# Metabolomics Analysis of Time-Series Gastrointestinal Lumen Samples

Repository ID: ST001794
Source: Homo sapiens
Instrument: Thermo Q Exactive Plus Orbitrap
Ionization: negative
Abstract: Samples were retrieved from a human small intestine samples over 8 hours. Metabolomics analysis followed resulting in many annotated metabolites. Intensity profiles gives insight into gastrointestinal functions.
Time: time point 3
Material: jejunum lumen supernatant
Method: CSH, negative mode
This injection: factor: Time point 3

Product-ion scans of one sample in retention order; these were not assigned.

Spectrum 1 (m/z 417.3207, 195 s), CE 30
71.5782	729
88.5225	698
102.2249	751
171.8364	719
201.3750	999
411.4736	724

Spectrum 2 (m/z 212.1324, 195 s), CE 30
92.0489	283
134.0266	49
136.0420	213
140.9998	304
146.0960	459
148.1115	999
156.0109	213

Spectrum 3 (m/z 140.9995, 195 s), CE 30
76.0110	730
77.0963	708
90.9120	707
93.9105	857
97.0784	781
103.0223	999
103.8733	761
107.9004	793
123.9568	791

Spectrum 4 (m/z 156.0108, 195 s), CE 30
78.9716	18
79.9794	20
92.0490	488
127.8544	7
156.0108	999

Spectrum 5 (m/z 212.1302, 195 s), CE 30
92.0490	308
136.0420	219
140.9998	359
146.0959	480
148.1116	999
156.0109	219
212.1326	56

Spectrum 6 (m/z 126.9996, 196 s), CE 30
102.2337	981
110.3523	999

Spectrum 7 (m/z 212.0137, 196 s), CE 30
92.0490	326
134.0264	53
136.0419	231
140.9998	360
146.0958	512
148.1115	999
156.0108	199
212.0102	71

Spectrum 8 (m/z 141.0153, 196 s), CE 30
96.7566	846
97.6704	957
122.9736	999

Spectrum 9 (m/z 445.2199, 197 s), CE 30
76.9656	463
141.8177	559
169.0983	503
203.2242	789
313.2557	854
331.2679	999
374.0492	593
386.0767	545

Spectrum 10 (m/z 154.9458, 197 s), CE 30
72.9913	12
154.9457	999

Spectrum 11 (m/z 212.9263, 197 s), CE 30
92.0490	138
93.0522	234
136.0420	140
137.0454	89
141.0000	112
142.0032	222
147.0994	479
149.1150	999
156.0100	96
157.0144	135

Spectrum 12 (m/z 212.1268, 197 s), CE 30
92.0489	341
134.0264	55
136.0422	227
140.9999	355
146.0959	470
148.1115	999
156.0108	216

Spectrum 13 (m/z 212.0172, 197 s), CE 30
92.0489	321
134.0265	49
136.0419	195
140.9998	324
146.0959	468
148.1116	999
156.0110	201

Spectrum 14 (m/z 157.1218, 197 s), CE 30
75.0068	32
93.0521	60
96.9749	53
98.9375	173
113.9246	596
157.1217	999

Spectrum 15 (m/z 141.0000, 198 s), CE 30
74.3676	999
103.7436	994

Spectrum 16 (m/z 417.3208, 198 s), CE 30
83.5389	722
98.7783	729
108.0981	632
121.3807	753
165.5833	657
201.3801	999
303.1448	660
313.2747	774

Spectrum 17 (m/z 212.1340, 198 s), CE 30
92.0489	299
134.0262	46
136.0421	235
141.0000	316
146.0959	466
148.1115	999
156.0107	204
212.1364	62

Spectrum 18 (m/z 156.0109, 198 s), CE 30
78.9719	15
79.9795	36
92.0490	486
108.0353	9
150.0264	8
156.0108	999

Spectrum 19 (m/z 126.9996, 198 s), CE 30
72.9008	954
91.1079	999
110.8952	915

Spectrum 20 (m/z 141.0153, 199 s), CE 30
77.5451	999
119.6280	834
127.9106	939

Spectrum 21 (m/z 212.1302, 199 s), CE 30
92.0490	302
136.0421	220
140.9997	314
146.0959	461
148.1115	999
156.0106	206

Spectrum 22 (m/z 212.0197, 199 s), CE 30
92.0489	315
134.0268	52
136.0422	233
141.0000	312
146.0959	438
148.1116	999
156.0107	218

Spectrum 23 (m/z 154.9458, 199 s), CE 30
72.9916	13
154.9458	999

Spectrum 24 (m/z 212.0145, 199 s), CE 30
92.0490	285
136.0422	255
140.9999	341
146.0959	492
148.1116	999
156.0110	227

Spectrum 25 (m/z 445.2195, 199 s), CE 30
163.0748	999
304.2075	139
313.2547	175
331.2654	454
359.4278	139

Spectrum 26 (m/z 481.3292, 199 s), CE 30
79.0296	522
142.0053	560
309.8857	645
348.8415	697
391.2318	999

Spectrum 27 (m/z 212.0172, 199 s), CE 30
92.0489	291
134.0264	52
136.0420	250
140.9998	330
146.0960	457
148.1116	999
156.0109	205

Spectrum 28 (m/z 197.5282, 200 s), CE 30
134.0963	999
188.2969	635

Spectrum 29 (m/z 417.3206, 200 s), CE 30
139.4635	751
201.7024	951
252.3447	737
252.8971	999
339.7217	701

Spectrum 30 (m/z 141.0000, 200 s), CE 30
77.9790	807
82.8100	818
92.2701	825
98.0445	999
118.0941	896
123.3349	798

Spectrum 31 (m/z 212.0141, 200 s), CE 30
92.0489	310
134.0265	53
136.0420	234
140.9998	302
146.0958	466
148.1115	999
156.0107	227
212.0120	77

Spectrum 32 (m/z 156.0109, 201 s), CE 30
78.9718	16
79.9796	45
92.0490	476
156.0109	999

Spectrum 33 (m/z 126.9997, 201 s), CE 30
98.2492	999

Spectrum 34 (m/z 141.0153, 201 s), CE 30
83.6537	899
93.0102	836
98.4941	999
121.7618	955

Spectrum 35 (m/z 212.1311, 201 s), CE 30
92.0490	358
134.0267	56
136.0421	253
140.9999	369
146.0959	477
148.1116	999
156.0108	234

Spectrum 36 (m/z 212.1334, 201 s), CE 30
92.0490	307
134.0265	49
136.0421	223
140.9999	289
146.0958	450
148.1116	999
156.0109	217
212.1324	54

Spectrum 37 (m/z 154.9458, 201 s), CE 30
72.9913	33
154.9457	999

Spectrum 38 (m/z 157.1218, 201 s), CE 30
75.0076	37
93.0523	128
96.9744	40
98.9375	190
113.0955	48
113.9246	686
121.1095	27
157.1218	999

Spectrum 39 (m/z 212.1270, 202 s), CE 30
92.0490	314
134.0265	60
136.0421	256
140.9999	321
146.0959	436
148.1115	999
156.0110	221

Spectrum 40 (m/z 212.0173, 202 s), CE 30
92.0490	302
134.0267	47
136.0420	230
140.9997	319
146.0958	456
148.1115	999
156.0110	238

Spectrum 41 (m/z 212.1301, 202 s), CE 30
92.0489	343
136.0421	239
140.9998	321
146.0959	497
148.1115	999
156.0109	232

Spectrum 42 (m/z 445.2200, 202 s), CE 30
97.2163	481
104.5600	495
116.6050	392
313.2555	809
331.2679	999

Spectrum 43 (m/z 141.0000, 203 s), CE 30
93.5319	999

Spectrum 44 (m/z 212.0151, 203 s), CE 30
92.0489	332
93.0329	53
134.0266	52
136.0421	228
140.9999	376
146.0959	473
148.1116	999
156.0107	229

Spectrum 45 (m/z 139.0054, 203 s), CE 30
96.9585	999
139.0055	311

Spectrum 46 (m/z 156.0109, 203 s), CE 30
78.9719	17
79.9795	42
92.0489	459
106.9339	9
156.0109	999

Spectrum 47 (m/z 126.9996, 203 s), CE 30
76.9874	941
93.9214	999

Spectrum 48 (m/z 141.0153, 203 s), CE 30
86.3001	856
126.7727	999
141.0181	919

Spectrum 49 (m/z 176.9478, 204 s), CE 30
76.9684	13
94.9789	84
156.9414	999
158.9363	93
174.9530	16
176.9481	153

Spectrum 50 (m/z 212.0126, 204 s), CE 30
92.0489	297
134.0266	58
136.0422	252
140.9999	360
146.0958	488
148.1116	999
156.0109	221
212.0130	73

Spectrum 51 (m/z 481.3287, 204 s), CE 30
70.9839	219
93.1271	224
159.1821	228
235.2790	261
317.1595	220
391.2336	999
396.7124	236

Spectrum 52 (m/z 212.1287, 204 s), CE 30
92.0489	318
134.0265	50
136.0421	289
140.9998	347
146.0959	518
148.1116	999
156.0109	242

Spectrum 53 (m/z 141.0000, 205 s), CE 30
71.9926	837
94.1865	999

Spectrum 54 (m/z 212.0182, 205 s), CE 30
92.0489	336
134.0266	60
136.0423	211
140.9998	374
146.0958	466
148.1115	999
156.0107	238

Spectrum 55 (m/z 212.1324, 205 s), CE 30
92.0490	312
134.0264	55
136.0421	235
140.9999	330
146.0958	458
148.1115	999
156.0111	213
212.1336	57

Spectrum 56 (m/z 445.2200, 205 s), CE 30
188.1385	593
327.0584	652
331.2668	999

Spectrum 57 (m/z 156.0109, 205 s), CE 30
78.9716	30
79.9794	35
88.9985	7
92.0490	466
156.0109	999

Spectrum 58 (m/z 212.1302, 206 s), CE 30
92.0490	305
134.0264	61
136.0421	240
140.9998	333
146.0959	471
148.1115	999
156.0108	234
212.1329	66

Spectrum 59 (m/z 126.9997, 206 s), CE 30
78.5942	865
82.5965	837
106.4497	999
106.9109	854
111.9781	982

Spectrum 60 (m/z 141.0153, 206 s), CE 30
76.4576	983
84.0951	885
90.4571	999
96.6375	865
102.7556	941
124.8485	959

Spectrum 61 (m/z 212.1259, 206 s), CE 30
92.0489	351
134.0265	52
136.0422	269
140.9999	378
146.0959	477
148.1115	999
156.0111	219
212.1224	50

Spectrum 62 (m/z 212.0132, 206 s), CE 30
92.0489	336
134.0260	54
136.0422	244
140.9998	393
146.0958	518
148.1116	999
156.0108	236

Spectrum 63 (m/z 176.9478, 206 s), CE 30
70.8857	10
89.8742	12
94.9789	76
114.0701	14
156.9414	999
158.9376	92
174.9533	25
176.9478	194

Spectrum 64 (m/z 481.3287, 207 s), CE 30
107.6640	538
132.6657	580
201.3716	896
373.0511	563
391.2351	999

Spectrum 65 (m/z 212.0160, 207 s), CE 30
92.0490	357
134.0263	55
136.0421	201
140.9998	358
146.0958	546
148.1115	999
156.0110	218

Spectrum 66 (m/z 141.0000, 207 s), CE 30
90.9337	825
100.5171	948
116.2299	999

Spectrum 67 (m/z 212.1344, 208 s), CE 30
92.0489	318
134.0264	55
136.0421	248
140.9998	302
146.0958	500
148.1115	999
156.0109	214
212.1374	64

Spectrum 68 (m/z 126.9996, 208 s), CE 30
117.2869	999

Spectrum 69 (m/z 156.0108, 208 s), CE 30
78.9717	18
79.9794	20
83.0743	8
92.0489	488
156.0109	999

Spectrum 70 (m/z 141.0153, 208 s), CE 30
141.0185	999
141.0440	893

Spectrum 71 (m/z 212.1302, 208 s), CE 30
92.0489	326
134.0264	66
136.0421	272
140.9998	364
146.0958	536
148.1115	999
156.0109	230
212.1307	72

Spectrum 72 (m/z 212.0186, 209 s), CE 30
92.0490	332
134.0261	56
136.0419	271
140.9999	314
146.0959	545
148.1115	999
156.0108	233

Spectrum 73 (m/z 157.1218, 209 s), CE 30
75.0072	46
92.0491	37
93.0524	119
96.9753	58
98.9377	137
113.9245	599
129.0318	29
157.1217	999

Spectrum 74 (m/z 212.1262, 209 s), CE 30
92.0490	309
134.0264	45
136.0424	226
140.9998	301
146.0959	477
148.1115	999
156.0107	207

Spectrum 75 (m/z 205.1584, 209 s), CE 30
119.7303	13
121.6724	17
131.2377	14
180.4559	14
197.2682	109
205.1583	999

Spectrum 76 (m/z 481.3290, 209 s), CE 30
273.0914	715
316.7224	745
326.7658	642
391.2307	999

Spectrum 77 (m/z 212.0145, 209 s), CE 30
92.0489	333
134.0266	60
136.0420	275
140.9999	354
146.0959	436
148.1115	999
156.0106	224

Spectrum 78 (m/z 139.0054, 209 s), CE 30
75.2708	30
96.9585	999
139.0053	313

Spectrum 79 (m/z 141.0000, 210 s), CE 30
97.3347	818
98.9546	999
136.8838	796

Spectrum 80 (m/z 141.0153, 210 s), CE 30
125.7506	965
127.1021	999

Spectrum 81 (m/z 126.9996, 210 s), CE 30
120.3151	999

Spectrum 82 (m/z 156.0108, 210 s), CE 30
78.9718	17
79.9795	14
92.0489	440
112.1341	8
148.1887	8
156.0109	999

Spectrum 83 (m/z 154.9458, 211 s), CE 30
72.9914	17
94.8596	7
119.9202	8
154.9457	999

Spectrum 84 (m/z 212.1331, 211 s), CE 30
92.0489	292
134.0264	56
136.0421	239
140.9998	357
146.0959	465
148.1115	999
156.0106	228

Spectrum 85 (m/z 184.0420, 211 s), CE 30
76.9684	27
166.0313	53
178.0181	21
184.0419	999

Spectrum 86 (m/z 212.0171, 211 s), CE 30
92.0489	267
134.0264	57
136.0422	235
140.9998	358
146.0958	502
148.1115	999
156.0110	184

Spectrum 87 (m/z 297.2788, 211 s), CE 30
142.8789	41
297.2784	999

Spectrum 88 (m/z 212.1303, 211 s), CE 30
92.0489	309
136.0422	217
140.9999	353
146.0959	472
148.1116	999
156.0109	210

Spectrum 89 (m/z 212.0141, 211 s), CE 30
92.0489	310
134.0264	46
136.0421	222
140.9999	316
146.0959	464
148.1115	999
156.0109	208

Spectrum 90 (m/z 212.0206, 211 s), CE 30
92.0489	318
136.0421	232
140.9999	333
146.0958	447
148.1115	999
156.0109	231
212.0237	76

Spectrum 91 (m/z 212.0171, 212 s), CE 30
92.0489	320
134.0265	64
136.0421	254
140.9999	333
146.0958	472
148.1115	999
156.0109	218

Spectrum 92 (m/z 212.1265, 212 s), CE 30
92.0490	320
136.0421	300
140.9998	352
146.0958	473
148.1115	999
156.0109	276

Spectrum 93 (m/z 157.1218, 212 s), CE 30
71.9109	29
75.0075	38
93.0523	111
96.9750	31
98.9378	142
113.9245	573
114.9325	34
157.1218	999

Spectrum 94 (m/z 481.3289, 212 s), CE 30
125.1249	968
143.1108	938
152.1160	862
266.7675	999
300.9199	875
391.2343	988

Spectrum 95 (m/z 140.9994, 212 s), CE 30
79.0025	999
117.5601	952

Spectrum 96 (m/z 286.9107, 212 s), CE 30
214.9126	72
232.9234	999

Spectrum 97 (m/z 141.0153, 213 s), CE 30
86.7731	928
94.9004	980
119.2351	999

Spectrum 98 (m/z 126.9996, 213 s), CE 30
82.9537	900
95.9546	885
105.9671	999

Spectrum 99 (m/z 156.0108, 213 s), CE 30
78.9716	34
79.9793	34
92.0489	479
129.1045	8
156.0108	999

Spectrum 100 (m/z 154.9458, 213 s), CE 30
72.9915	16
154.9457	999

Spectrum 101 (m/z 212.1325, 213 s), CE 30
92.0490	326
134.0265	49
136.0421	269
140.9999	360
146.0958	434
148.1115	999
156.0107	188

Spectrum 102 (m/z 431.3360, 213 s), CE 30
122.0627	613
178.2309	743
203.2107	670
274.3025	632
412.8250	999

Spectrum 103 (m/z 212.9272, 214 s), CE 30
92.0488	178
93.0523	193
136.0422	150
137.0453	91
141.0000	150
142.0035	214
147.0993	490
148.1116	87
149.1150	999
157.0142	137

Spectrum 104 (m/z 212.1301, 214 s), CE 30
92.0490	313
134.0263	62
136.0420	192
140.9998	337
146.0958	448
148.1116	999
156.0109	222

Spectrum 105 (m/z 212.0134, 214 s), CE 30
92.0490	325
134.0264	52
136.0422	245
140.9998	338
146.0959	459
148.1116	999
156.0110	225

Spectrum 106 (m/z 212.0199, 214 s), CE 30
92.0489	305
134.0265	52
136.0421	210
140.9998	338
146.0958	518
148.1115	999
156.0108	224

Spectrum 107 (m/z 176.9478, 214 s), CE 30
70.9575	12
73.9852	12
76.9688	15
94.9791	103
156.9193	17
156.9414	999
158.9380	68
176.9483	164

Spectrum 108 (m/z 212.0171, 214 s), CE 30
92.0489	331
134.0261	59
136.0421	218
140.9999	339
146.0959	501
148.1116	999
156.0110	224

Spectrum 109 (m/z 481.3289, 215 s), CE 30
85.0181	469
106.8827	470
150.0270	535
203.2191	712
391.2322	999
397.2444	630

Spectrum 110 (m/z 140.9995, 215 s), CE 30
74.0038	768
74.1383	835
82.1583	999

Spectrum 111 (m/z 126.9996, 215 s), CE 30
126.9034	999

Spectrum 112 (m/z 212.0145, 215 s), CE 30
92.0489	324
136.0418	252
140.9998	346
146.0958	473
148.1116	999
156.0109	216

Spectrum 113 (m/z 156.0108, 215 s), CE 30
78.9719	33
79.9796	29
84.9739	8
92.0490	479
96.0907	7
156.0109	999

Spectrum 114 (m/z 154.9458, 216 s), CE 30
71.0567	9
72.9915	31
91.0625	8
154.9457	999

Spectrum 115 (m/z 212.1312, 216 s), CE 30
92.0488	299
134.0266	53
136.0423	273
140.9998	317
146.0959	479
148.1115	999
156.0110	242

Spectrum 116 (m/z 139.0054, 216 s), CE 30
72.9689	38
86.8166	41
96.9585	999
139.0053	372

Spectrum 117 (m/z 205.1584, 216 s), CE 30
118.1348	14
121.1080	13
205.1584	999

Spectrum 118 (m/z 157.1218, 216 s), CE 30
75.0075	64
93.0521	133
96.9747	49
98.9375	124
113.9245	607
157.1218	999
